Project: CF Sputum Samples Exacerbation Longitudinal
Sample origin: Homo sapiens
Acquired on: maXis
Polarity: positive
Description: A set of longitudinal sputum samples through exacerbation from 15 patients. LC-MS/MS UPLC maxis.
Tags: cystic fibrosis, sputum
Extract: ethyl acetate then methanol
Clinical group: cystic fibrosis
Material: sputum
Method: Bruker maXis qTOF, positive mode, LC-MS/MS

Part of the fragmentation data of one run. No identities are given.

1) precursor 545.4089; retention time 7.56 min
DOMINANT (over 70%): 545.4082. MINOR (10 to 30%): 401.0156. TRACE (up to 10%): 135.0028, 150.9624, 207.0863, 239.2398, 274.9025, 289.1604, 307.3042, 322.2819, 331.2142, 357.1547, 358.8304, 370.9151, 371.9584, 384.8380, 384.9669, 395.9939, 401.0594, 419.2604, 420.8226, 430.8927, 435.2289, 442.4790, 443.1591, 445.8639, 446.8099, 453.9392, 474.9757, 478.3301, 478.3649, 502.2837, 504.3465, 509.1626, 515.2161, 542.3151.

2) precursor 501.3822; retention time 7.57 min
DOMINANT (over 70%): 501.3781. TRACE (up to 10%): 132.9916, 161.0181, 221.0319, 248.9687, 252.9443, 252.9981, 313.2021, 322.8716, 324.8738, 326.8605, 331.2178, 334.9153, 340.9224, 350.8379, 370.8806, 372.8994, 373.2300, 377.9818, 386.8669, 388.8563, 398.7948, 399.1804, 409.1306, 422.8929, 424.8454, 427.8246, 428.8378, 432.8407, 433.2093, 437.9818, 444.2642, 446.2212, 461.2916, 478.3220, 498.3530.

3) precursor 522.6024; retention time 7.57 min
DOMINANT (over 70%): 522.6019. MINOR (10 to 30%): 333.7072, 478.3376. TRACE (up to 10%): 150.9673, 255.0917, 261.0155, 267.1117, 270.1780, 270.3266, 292.9111, 295.1983, 313.2145, 320.8686, 327.9588, 331.2214, 342.2465, 350.9646, 351.9608, 355.6669, 357.1547, 365.8539, 370.8883, 372.1350, 378.8653, 380.0547, 387.2389, 392.8713, 428.8337, 438.7819, 438.8944, 446.8057, 456.0108, 456.8356, 458.7945, 492.8210, 504.3554.

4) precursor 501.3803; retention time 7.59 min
DOMINANT (over 70%): 501.3819. TRACE (up to 10%): 158.9677, 222.9415, 242.1143, 254.2247, 276.1777, 302.8894, 313.2074, 322.2299, 322.8752, 337.9377, 338.8347, 340.8415, 342.8396, 351.9944, 367.8399, 370.8653, 372.8340, 384.8731, 385.8655, 398.8226, 403.1306, 408.9374, 416.8433, 428.8378, 436.0264, 438.8297, 440.9106, 440.9941, 444.7971, 445.2169, 454.3591, 457.9593, 457.9891, 465.8250, 478.3257.

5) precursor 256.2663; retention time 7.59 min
DOMINANT (over 70%): 198.9203, 216.9324, 234.9438. MAJOR (30 to 70%): 119.0795, 132.0020, 139.0094, 146.9162, 146.9595, 148.9178, 157.1051, 170.9631, 174.8992, 222.9504, 237.1021, 252.9526. MINOR (10 to 30%): 140.9118, 190.8964, 230.9734.

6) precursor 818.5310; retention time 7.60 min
DOMINANT (over 70%): 184.0730. MAJOR (30 to 70%): 689.7118, 818.5319. MINOR (10 to 30%): 179.0346, 208.0038, 366.1509, 415.2115, 478.3359, 479.3412, 486.1662, 487.0355, 503.8192, 519.3214, 536.8185, 551.5068, 563.2817, 597.5552, 631.6499, 632.7958, 633.5721, 638.7624, 674.7153, 706.7448, 712.6670, 754.8195, 756.4827, 757.5887, 759.5346, 760.4399, 761.5928, 764.5945, 772.5499, 784.5172, 814.6402, 816.5801, 816.7774.

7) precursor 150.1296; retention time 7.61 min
DOMINANT (over 70%): 135.1059. MAJOR (30 to 70%): 134.0971. MINOR (10 to 30%): 120.0818, 136.1091, 150.1289. TRACE (up to 10%): 91.0568, 93.0693, 94.0658, 98.9887, 104.0479, 105.0528, 106.0657, 106.0815, 107.0728, 108.0839, 115.0551, 116.0649, 116.9715, 117.0554, 117.0721, 118.0636, 119.0756, 121.0866, 122.0031, 122.1010, 132.0814, 137.1087, 141.9058, 148.1151.

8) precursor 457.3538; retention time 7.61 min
DOMINANT (over 70%): 457.3537. MINOR (10 to 30%): 313.2063. TRACE (up to 10%): 96.9989, 113.1101, 135.1184, 149.0198, 154.9398, 161.0332, 163.0193, 184.0825, 188.9956, 191.0477, 227.1301, 293.0883, 295.2029, 300.8528, 313.8876, 321.8925, 328.2039, 328.8424, 331.2166, 332.2294, 343.2082, 345.3203, 349.2353, 357.2337, 359.2905, 363.4103, 366.0709, 367.2714, 368.9056, 387.2611, 388.3049, 397.3415, 397.9924, 415.2560.

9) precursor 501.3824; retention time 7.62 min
DOMINANT (over 70%): 501.3828. MINOR (10 to 30%): 104.1043, 126.9746, 150.1346, 155.1034, 184.0732, 193.0832, 277.1145, 291.0577, 292.9009, 301.1670, 301.8962, 309.3136, 313.2180, 314.1944, 315.8900, 321.2216, 323.8701, 326.9253, 331.2142, 334.2709, 340.8820, 342.8875, 362.8263, 363.9644, 366.8710, 378.8413, 401.9966, 405.9847, 443.1533, 444.8013, 447.1718, 456.8229, 457.2654, 469.9319, 479.3386.

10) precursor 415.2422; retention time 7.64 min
DOMINANT (over 70%): 295.1962, 313.2100, 331.2191, 413.3262. MAJOR (30 to 70%): 314.2131, 332.2193. MINOR (10 to 30%): 112.9887, 124.9999, 181.0320, 296.1992, 333.2194, 335.2242, 339.2291. TRACE (up to 10%): 125.0221, 131.0010, 137.0221, 155.1406, 156.9803, 167.0666, 198.9680, 209.0269, 209.0758, 223.0515, 226.0127, 231.1126, 248.0557, 274.8926, 288.9091, 325.3116, 331.9027, 343.1913, 349.2263, 354.2383, 363.2500, 386.2253, 408.3219.

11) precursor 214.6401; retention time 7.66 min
DOMINANT (over 70%): 131.0025. MAJOR (30 to 70%): 95.0875, 145.0789, 149.0161, 164.9307, 184.9491, 187.1370. MINOR (10 to 30%): 112.9916, 125.9853, 132.9480, 140.9260, 152.9594, 153.0087, 158.9263, 167.0255, 175.9351, 200.9464.

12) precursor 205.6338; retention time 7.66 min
DOMINANT (over 70%): 131.0011. MAJOR (30 to 70%): 112.9924, 149.0125. MINOR (10 to 30%): 95.0991, 97.1067, 98.9755, 105.9502, 123.1179, 133.0398, 144.9902, 147.9843, 148.0787, 151.0040, 154.9621, 160.9196, 167.0255, 173.0407, 176.0962, 177.1648, 181.0186, 183.9895, 196.9575. TRACE (up to 10%): 150.8060, 151.0480, 185.1602.

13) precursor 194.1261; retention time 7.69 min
DOMINANT (over 70%): 152.9541. MAJOR (30 to 70%): 100.9927, 105.0670, 121.0312, 125.0238, 131.0023, 134.9404, 135.0509, 147.1091, 149.9615, 165.0253, 167.0769, 170.9605, 178.9254. MINOR (10 to 30%): 154.9448.

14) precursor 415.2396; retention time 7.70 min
DOMINANT (over 70%): 295.1999, 331.2193. MAJOR (30 to 70%): 121.1034, 125.0009, 139.0094, 157.0153, 176.0487, 230.0790, 240.0285, 251.1171, 277.1543, 299.8870, 300.8963, 306.8788, 306.9032, 313.2088, 314.2145, 324.8738, 325.7424, 335.2114, 339.2268, 345.1983, 367.1944, 413.3311. MINOR (10 to 30%): 136.9406, 184.0732, 192.9588, 284.8815, 294.8866, 307.3461, 319.1937, 320.9078, 321.2128, 340.2209, 351.8862, 357.2299.

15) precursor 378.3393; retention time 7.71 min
DOMINANT (over 70%): 294.9073. MAJOR (30 to 70%): 206.9346, 233.0165, 241.9471, 244.8564, 272.8671, 272.8967, 294.1966, 299.1878, 305.8894, 308.8902, 310.9293, 311.2002, 312.9128, 325.1931, 329.1204, 330.9281. MINOR (10 to 30%): 123.1201, 180.9597, 184.0759, 207.1723, 256.8940, 260.8806, 274.8933, 275.9000, 276.8860, 293.1860, 295.1942, 309.1526, 313.9123, 317.2054, 329.2036, 341.2422, 342.8838, 349.2033, 360.8804.

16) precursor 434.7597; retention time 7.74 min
DOMINANT (over 70%): 331.2176. MAJOR (30 to 70%): 109.1035, 181.0266, 185.0519, 191.1853, 223.0693, 231.9938, 260.9096, 263.0323, 274.9157, 288.8617, 295.1939, 296.2004, 301.8858, 304.6758, 313.2115, 313.2849, 321.2145, 323.2473, 332.2374, 339.2231, 343.1934, 352.9285, 356.8652, 357.2563, 361.2094, 388.0579, 388.8816, 391.3265, 393.2659, 405.1591, 410.2787, 412.3170, 431.1778, 432.2116, 433.2134.

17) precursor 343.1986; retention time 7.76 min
DOMINANT (over 70%): 343.2027. MAJOR (30 to 70%): 133.0329, 155.0563, 205.0579. MINOR (10 to 30%): 98.9728, 110.9742, 111.9826, 123.0141, 127.0060, 157.0951, 160.0372, 170.9631, 178.0294, 179.0426, 184.0408, 185.0519, 197.0552, 206.0758, 211.0603, 211.1051, 215.1117, 217.1318, 232.0757, 237.1787, 239.0798, 243.8857, 246.9223, 252.0683, 258.1363, 259.0804, 271.1013, 297.1568, 298.1525, 331.3337, 339.9933, 341.1723.

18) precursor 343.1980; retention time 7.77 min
DOMINANT (over 70%): 343.1998. MAJOR (30 to 70%): 119.0187, 125.0244, 129.0281, 161.0484, 165.0218, 177.0588, 195.0739, 243.0752, 251.0992, 283.8975. MINOR (10 to 30%): 98.9768, 105.0711, 110.9782, 119.0904, 121.0991, 122.1086, 132.9962, 135.0167, 140.9638, 185.0519, 186.9220, 189.1023, 193.0583, 201.0733, 205.0615, 227.0971, 230.0881, 233.0803, 242.0740, 254.1390, 270.0897, 282.9091, 287.1763, 291.9038, 304.1515.

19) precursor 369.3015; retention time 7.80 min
DOMINANT (over 70%): 369.3039. MAJOR (30 to 70%): 109.0993, 111.0872, 140.1498, 158.9288, 161.9564, 185.0249, 192.9090, 192.9615, 203.9110, 233.0894, 234.9008, 242.9201, 268.2981, 280.1209, 285.9500, 286.8796, 295.1908, 307.1926, 317.2001, 317.8846, 322.8931, 325.2828, 333.3146, 360.8691, 367.1913. MINOR (10 to 30%): 255.1203, 276.8992, 335.2577, 359.2452. TRACE (up to 10%): 318.2963.

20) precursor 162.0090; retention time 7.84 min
DOMINANT (over 70%): 135.1069, 142.9850. MAJOR (30 to 70%): 97.9991, 107.0737, 118.0653, 121.0881, 134.1008, 134.9450, 145.0789, 146.0947, 147.0947. MINOR (10 to 30%): 120.9414, 131.0616.

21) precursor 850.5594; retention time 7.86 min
DOMINANT (over 70%): 184.0767. MAJOR (30 to 70%): 782.5796. MINOR (10 to 30%): 104.1084, 135.0078, 146.9812, 343.3409, 349.2182, 504.3425, 505.3616, 522.5920, 528.8358, 533.1498, 544.8625, 553.2518, 553.2846, 570.2608, 577.8663, 603.8231, 632.7658, 686.7620, 687.7428, 708.3171, 720.7816, 723.5051, 724.4808, 725.5072, 755.7166, 771.7100, 780.5533, 783.5704, 783.6312, 789.5854, 790.1182, 791.6070, 808.0003, 847.6758.

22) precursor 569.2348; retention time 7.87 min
DOMINANT (over 70%): 569.2355. MAJOR (30 to 70%): 158.9665, 176.9989, 221.1266, 230.9281, 258.9299, 493.8007, 511.2215, 525.3320. MINOR (10 to 30%): 195.0989, 226.9553, 244.2557, 266.9004, 268.9135, 279.0460, 296.2072, 327.8795, 339.2195, 342.8764, 367.1493, 377.3051, 387.8736, 390.8503, 394.2651, 399.2321, 422.8623, 445.2716, 465.3269, 477.8130, 484.8069, 487.1805, 504.3554, 510.7986, 527.3663, 566.1099, 567.3038.

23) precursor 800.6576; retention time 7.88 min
DOMINANT (over 70%): 184.0773. MAJOR (30 to 70%): 478.3294, 553.2669. MINOR (10 to 30%): 158.9589, 185.0758, 186.0794, 264.2635, 266.0557, 272.2822, 313.0384, 332.9478, 402.9069, 413.2712, 441.2993, 461.2788, 464.8591, 479.3505, 480.3344, 541.3423, 548.7811, 552.2833, 555.2666, 556.1157, 597.1127, 653.6970, 656.5801, 687.2418, 691.7465, 697.4374, 757.5176, 768.4571, 781.3654, 795.5595, 796.5084, 797.4861, 797.6215.

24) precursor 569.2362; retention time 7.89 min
DOMINANT (over 70%): 569.2369. MINOR (10 to 30%): 461.8432. TRACE (up to 10%): 153.0505, 176.9900, 197.0776, 220.9461, 226.9543, 239.0921, 295.2045, 299.9318, 300.8873, 312.0743, 322.8717, 339.2158, 340.8930, 345.9901, 390.8661, 391.8543, 397.9884, 416.8108, 422.8541, 427.8699, 445.3723, 478.3348, 494.8139, 497.2385, 499.2242, 502.8057, 508.3411, 522.1281, 524.8009, 525.1885, 525.3390, 526.3416.

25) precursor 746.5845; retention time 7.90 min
DOMINANT (over 70%): 184.0757. MINOR (10 to 30%): 217.1064, 553.2548, 605.5568. TRACE (up to 10%): 185.0784, 202.9913, 259.2374, 297.6922, 360.8653, 362.8528, 387.3016, 396.8220, 437.2033, 441.3035, 460.8557, 462.8574, 464.3015, 508.3770, 508.5161, 554.2601, 558.0181, 560.4890, 566.2946, 570.7457, 574.5079, 577.5506, 605.5991, 606.4374, 606.5403, 612.7958, 613.2147, 616.7830, 658.4020, 697.4821, 703.4631, 704.5192.

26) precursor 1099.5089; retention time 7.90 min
DOMINANT (over 70%): 569.2366. MAJOR (30 to 70%): 570.2352. MINOR (10 to 30%): 571.2361. TRACE (up to 10%): 269.0571, 373.2415, 450.5196, 555.2666, 567.1047, 569.4450, 571.0833, 572.2062, 572.2427, 573.6448, 574.5547, 575.8396, 606.8835, 641.1438, 673.1293, 697.4952, 703.7112, 757.5559, 773.0485, 773.1924, 782.5563, 783.5587, 783.6757, 806.6902, 833.9183, 893.5455, 929.5963, 944.0143, 950.9366, 972.1097, 980.6854, 984.5345, 1020.6284.

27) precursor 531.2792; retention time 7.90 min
DOMINANT (over 70%): 119.0862. MINOR (10 to 30%): 111.0474, 115.0615, 120.0915, 133.0665, 135.0835, 136.0918, 145.1029, 189.0230, 215.0546, 237.0010, 239.2491, 263.1327, 268.0298, 285.9467, 299.1878, 306.8927, 331.2251, 339.2121, 342.8433, 344.8804, 367.2027, 377.2316, 405.2272, 416.8799, 419.9330, 457.9636, 478.3432, 479.3535, 481.3338, 490.3660, 493.1508, 497.1985, 504.3689, 522.1144, 523.9532.

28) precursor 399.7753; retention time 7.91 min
DOMINANT (over 70%): 339.2234. MAJOR (30 to 70%): 313.2052, 357.2278. MINOR (10 to 30%): 120.0741, 124.9954, 125.1423, 147.1212, 148.9939, 163.0219, 184.0765, 185.0817, 194.9325, 212.9439, 224.0560, 255.1139, 258.0468, 295.2007, 301.6922, 312.8835, 314.2079, 321.2058, 322.9074, 326.9828, 331.2202, 332.2179, 333.2638, 336.8617, 337.2101, 343.2106, 355.8734, 357.1736, 361.2245, 362.8756, 383.8431, 385.2950, 391.2832.

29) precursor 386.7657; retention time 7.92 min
DOMINANT (over 70%): 331.2123. MAJOR (30 to 70%): 313.2099, 314.2088, 349.2294. MINOR (10 to 30%): 108.0893, 121.0312, 158.9665, 211.0777, 215.0371, 247.1632, 249.9180, 261.9457, 270.9145, 271.0063, 280.8542, 282.9158, 284.9514, 295.2022, 308.2574, 319.7964, 325.2721, 332.2255, 335.3670, 364.7660, 369.2267, 370.8922, 382.2150, 386.7691. TRACE (up to 10%): 191.0422, 316.8422, 320.0349, 323.1399, 346.1974.

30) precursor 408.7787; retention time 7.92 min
DOMINANT (over 70%): 295.1964, 313.2088, 331.2181. MINOR (10 to 30%): 107.0881, 138.9883, 162.0552, 163.0155, 166.0649, 180.9650, 184.0768, 248.9373, 296.1949, 302.0829, 310.1857, 313.1511, 314.2109, 315.2607, 316.8635, 317.1930, 319.1958, 322.2033, 329.0121, 332.8969, 338.9116, 350.2268, 350.2976, 352.8724, 355.2654, 358.2426, 363.2282, 369.8810, 370.8815, 373.0531, 374.2881, 398.1433, 400.3304.

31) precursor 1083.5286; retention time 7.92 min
DOMINANT (over 70%): 553.2620. MINOR (10 to 30%): 157.0901, 510.7941, 554.2644, 555.2620, 555.2994, 693.4120, 772.5284, 790.5826, 884.6323, 906.9390, 956.7451, 973.6243, 1035.4260. TRACE (up to 10%): 441.2408, 554.3243, 554.3900, 554.9899, 556.5523, 558.2250, 571.2831, 598.8452, 697.4900, 712.5289, 756.5483, 801.1321, 806.5207, 809.5812, 813.8111, 848.5336, 936.6605, 937.3854, 938.5740, 950.6237, 955.6497, 1049.2274.

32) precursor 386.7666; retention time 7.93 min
DOMINANT (over 70%): 295.1986, 313.2027, 331.2192. MAJOR (30 to 70%): 152.9594, 214.9146, 247.0819, 249.9400, 268.9494, 350.8677, 355.2466, 366.8939. MINOR (10 to 30%): 104.1084, 115.0764, 124.9977, 205.0380, 225.1578, 246.0912, 271.1635, 280.1609, 285.3546, 296.2017, 299.9215, 308.9147, 311.1976, 314.2126, 324.3252, 327.2168, 332.2150, 333.2420, 338.2927, 343.1949, 359.2452, 361.2094, 364.2531, 367.2142, 370.8768.

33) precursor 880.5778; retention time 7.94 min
DOMINANT (over 70%): 553.2599. MINOR (10 to 30%): 184.0712, 554.2626. TRACE (up to 10%): 184.1083, 327.0224, 359.1811, 387.4700, 455.3438, 553.1255, 553.3580, 555.2673, 569.2305, 578.5267, 603.5346, 671.7255, 691.6680, 714.6235, 716.2524, 724.7194, 730.7593, 732.7351, 734.6812, 739.7010, 745.1074, 755.5032, 782.5897, 790.4931, 790.5602, 809.5812, 810.5797, 811.6041, 812.7214, 815.6516, 841.6835, 877.6790, 878.5695.

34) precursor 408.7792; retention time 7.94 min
DOMINANT (over 70%): 313.2092, 331.2206. MAJOR (30 to 70%): 166.0623, 184.0759, 295.1954, 296.1973, 314.2106. MINOR (10 to 30%): 126.9544, 162.9431, 180.9570, 226.9442, 227.9497, 258.7218, 261.1604, 262.2518, 292.9214, 294.9071, 296.9373, 321.2145, 327.2564, 332.0550, 332.2239, 334.2236, 334.9808, 335.1998, 335.2249, 336.2168, 337.2247, 339.2178, 339.4101, 341.2532, 343.2266, 350.3125, 360.2455, 361.7808, 374.8967.

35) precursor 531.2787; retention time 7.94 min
DOMINANT (over 70%): 119.0864. MAJOR (30 to 70%): 120.0893, 153.0037, 163.0219, 263.1305, 349.2368. MINOR (10 to 30%): 126.0054, 133.0626, 158.9614, 191.0642, 207.1007, 259.9621, 261.1314, 262.9291, 288.0032, 319.2024, 320.6797, 324.8995, 333.2383, 336.1146, 344.2007, 348.7014, 361.2397, 363.1638, 386.8748, 389.8909, 395.8711, 400.3304, 404.8667, 424.8495, 436.1719, 471.7932, 485.2495, 487.2771, 505.2050, 507.3634.

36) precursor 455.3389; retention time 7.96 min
DOMINANT (over 70%): 455.3394. MAJOR (30 to 70%): 209.0758, 331.2197, 344.1970, 349.2442, 384.2760, 419.2542. MINOR (10 to 30%): 146.9812, 154.9398, 163.0168, 179.0692, 198.9680, 224.9100, 242.9201, 244.8907, 253.0804, 258.0468, 284.9178, 292.9021, 295.1532, 295.1939, 299.3117, 309.0966, 313.2149, 314.2077, 321.1967, 322.2604, 322.9146, 327.1340, 336.2168, 339.2488, 340.2250, 364.8725, 389.8359, 395.3011, 398.2505.

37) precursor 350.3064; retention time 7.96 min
DOMINANT (over 70%): 313.2145. MAJOR (30 to 70%): 124.0405, 186.9247, 203.0366, 234.9008, 275.9165, 279.1857, 293.8759, 308.9042, 320.1418. MINOR (10 to 30%): 283.1569. TRACE (up to 10%): 241.0687, 283.1937.

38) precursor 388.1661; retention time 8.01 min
DOMINANT (over 70%): 313.2055. MAJOR (30 to 70%): 147.1161, 171.0646, 181.0347, 223.1585, 237.1010, 254.9105, 274.8966, 314.2086, 331.2154, 368.8674, 382.8689, 386.3582. MINOR (10 to 30%): 124.9977, 132.0934, 149.0278, 150.1395, 161.1494, 183.0674, 205.0465, 213.9208, 224.0423, 270.9211, 305.2528, 314.2650, 333.2456, 343.2004, 345.2353, 347.2499, 349.2219, 350.8603, 365.1386, 368.2713, 386.2253.

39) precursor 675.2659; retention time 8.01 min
DOMINANT (over 70%): 581.2470, 637.3105. MAJOR (30 to 70%): 582.2537. MINOR (10 to 30%): 638.3131. TRACE (up to 10%): 147.1140, 148.1271, 184.0756, 313.2145, 322.8896, 360.9031, 367.2905, 393.0910, 394.0912, 397.1868, 422.8541, 427.2156, 449.1562, 450.8153, 469.1513, 515.1483, 519.8205, 522.8059, 525.1862, 526.7906, 533.4164, 564.7801, 574.7608, 580.8363, 593.1121, 620.7781, 628.7572, 633.3667, 637.1926, 642.9340, 660.2979, 665.2883.

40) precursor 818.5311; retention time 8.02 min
DOMINANT (over 70%): 184.0772, 659.2904. MAJOR (30 to 70%): 138.0561, 186.0849, 226.9532, 478.3358, 502.8325, 637.3149, 660.2672, 772.5101. MINOR (10 to 30%): 158.9640, 168.0688, 181.0802, 181.1579, 185.0736, 310.9152, 317.1895, 338.9006, 414.1780, 549.1681, 581.2441, 636.8324, 656.8046, 664.8007, 667.3021, 721.2781, 722.2624, 726.7085, 743.6088, 754.6172, 777.2708, 778.2698, 782.5619, 783.2914, 793.6913, 798.6105.
